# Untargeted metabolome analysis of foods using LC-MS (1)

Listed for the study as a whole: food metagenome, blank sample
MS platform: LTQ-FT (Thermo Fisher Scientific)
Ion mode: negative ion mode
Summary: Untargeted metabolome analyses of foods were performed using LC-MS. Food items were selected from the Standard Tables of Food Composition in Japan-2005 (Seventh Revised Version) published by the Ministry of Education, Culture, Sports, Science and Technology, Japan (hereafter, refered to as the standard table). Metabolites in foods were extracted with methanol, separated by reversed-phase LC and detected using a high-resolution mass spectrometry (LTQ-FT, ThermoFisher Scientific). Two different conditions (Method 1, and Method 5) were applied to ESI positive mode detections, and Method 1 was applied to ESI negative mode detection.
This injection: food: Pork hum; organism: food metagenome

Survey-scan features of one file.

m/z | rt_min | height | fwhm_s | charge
336.859 | 5.07 | 2.1e4 | 10 | -
1126.585 | 9.17 | 5.0e4 | 65 | 1
433.195 | 9.87 | 6.9e4 | 81 | -
226.103 | 9.95 | 1.4e4 | 7 | -
551.131 | 10.06 | 1.3e4 | 26 | 1
434.199 | 10.06 | 1.2e4 | 87 | -
958.340 | 10.10 | 1.4e4 | 20 | -
731.231 | 10.14 | 7.0e4 | 22 | 1
730.223 | 10.18 | 3.9e4 | 22 | -
903.419 | 10.18 | 1.9e4 | 17 | 1
465.222 | 10.18 | 1.8e4 | 21 | 1
677.312 | 10.18 | 1.4e4 | 21 | 1
1129.526 | 10.21 | 5.9e4 | 17 | 1
387.152 | 10.21 | 5.5e4 | 25 | 1
613.259 | 10.21 | 3.7e4 | 21 | 1
957.337 | 10.21 | 3.3e4 | 20 | -
1355.635 | 10.21 | 2.7e4 | 15 | 1
711.258 | 10.21 | 2.0e4 | 30 | 1
505.125 | 10.21 | 1.8e4 | 26 | 1
549.205 | 10.25 | 6.2e4 | 28 | 1
225.097 | 10.25 | 2.3e4 | 18 | -
1151.509 | 10.31 | 3.4e4 | 7 | 1
979.321 | 10.31 | 1.9e4 | 7 | 1
1173.491 | 10.34 | 4.5e4 | 9 | 1
635.241 | 10.34 | 3.3e4 | 13 | 1
883.329 | 10.34 | 2.2e4 | 9 | -
487.204 | 10.34 | 2.0e4 | 9 | -
681.284 | 10.34 | 2.0e4 | 11 | -
691.105 | 10.34 | 1.7e4 | 11 | -
1195.473 | 10.37 | 4.7e4 | 7 | 1
735.291 | 10.37 | 2.1e4 | 11 | -
797.293 | 10.37 | 1.6e4 | 11 | -
961.400 | 10.37 | 1.5e4 | 9 | -
983.381 | 10.37 | 1.3e4 | 9 | -
1285.444 | 10.40 | 5.0e4 | 7 | 1
721.260 | 10.40 | 1.7e4 | 11 | 1
713.087 | 10.40 | 1.3e4 | 9 | -
1173.328 | 10.43 | 7.3e4 | 12 | 1
1093.327 | 10.43 | 2.7e4 | 10 | -
1025.337 | 10.43 | 2.3e4 | 8 | -
957.352 | 10.43 | 1.6e4 | 8 | -
777.249 | 10.43 | 1.6e4 | 18 | -
495.170 | 10.43 | 1.3e4 | 11 | -
805.237 | 10.43 | 1.3e4 | 11 | -
779.031 | 10.43 | 1.2e4 | 12 | -
1241.315 | 10.46 | 3.5e4 | 16 | -
845.238 | 10.46 | 3.2e4 | 12 | -
631.145 | 10.46 | 2.3e4 | 14 | -
1309.302 | 10.46 | 2.1e4 | 8 | -
941.212 | 10.46 | 1.8e4 | 14 | -
757.050 | 10.46 | 1.8e4 | 11 | -
1229.302 | 10.46 | 1.7e4 | 10 | -
665.136 | 10.46 | 1.6e4 | 16 | -
873.224 | 10.46 | 1.4e4 | 12 | -
609.152 | 10.46 | 1.4e4 | 10 | -
563.157 | 10.46 | 1.3e4 | 18 | -
913.226 | 10.50 | 3.6e4 | 12 | 1
383.056 | 10.50 | 3.3e4 | 22 | -
1049.200 | 10.50 | 3.0e4 | 14 | 1
597.149 | 10.50 | 2.3e4 | 12 | -
1077.188 | 10.50 | 1.9e4 | 14 | -
1161.315 | 10.50 | 1.7e4 | 10 | 1
625.136 | 10.50 | 1.7e4 | 16 | -
847.021 | 10.50 | 1.5e4 | 12 | -
553.023 | 10.50 | 1.2e4 | 10 | -
1197.189 | 10.53 | 6.5e4 | 12 | 1
801.111 | 10.53 | 4.0e4 | 14 | -
761.111 | 10.53 | 3.4e4 | 18 | -
937.086 | 10.53 | 3.3e4 | 12 | -
733.123 | 10.53 | 3.2e4 | 14 | -
981.213 | 10.53 | 3.0e4 | 14 | -
315.069 | 10.53 | 2.8e4 | 20 | -
1333.166 | 10.53 | 2.8e4 | 12 | -
779.130 | 10.53 | 1.5e4 | 10 | -
666.918 | 10.53 | 1.2e4 | 19 | -
965.074 | 10.56 | 4.9e4 | 12 | 1
869.098 | 10.56 | 4.4e4 | 14 | -
1265.178 | 10.56 | 4.0e4 | 14 | -
1117.187 | 10.56 | 3.1e4 | 12 | -
791.062 | 10.56 | 2.5e4 | 10 | -
699.132 | 10.56 | 2.2e4 | 14 | -
1009.201 | 10.56 | 2.2e4 | 12 | -
693.123 | 10.56 | 1.9e4 | 16 | -
757.068 | 10.56 | 1.8e4 | 8 | -
835.107 | 10.56 | 1.8e4 | 12 | -
1213.163 | 10.56 | 1.7e4 | 10 | -
1073.146 | 10.56 | 1.6e4 | 8 | -
294.090 | 10.56 | 1.5e4 | 37 | -
957.085 | 10.56 | 1.5e4 | 12 | -
982.995 | 10.56 | 1.4e4 | 10 | -
784.972 | 10.60 | 6.5e4 | 12 | -
451.044 | 10.60 | 5.9e4 | 12 | -
1153.064 | 10.60 | 5.8e4 | 12 | -
1221.049 | 10.60 | 5.2e4 | 14 | -
587.018 | 10.60 | 5.2e4 | 12 | -
716.984 | 10.60 | 4.7e4 | 14 | -
829.098 | 10.60 | 4.6e4 | 16 | -
655.005 | 10.60 | 4.5e4 | 10 | -
1033.061 | 10.60 | 4.4e4 | 12 | -
248.960 | 10.60 | 4.2e4 | 16 | -
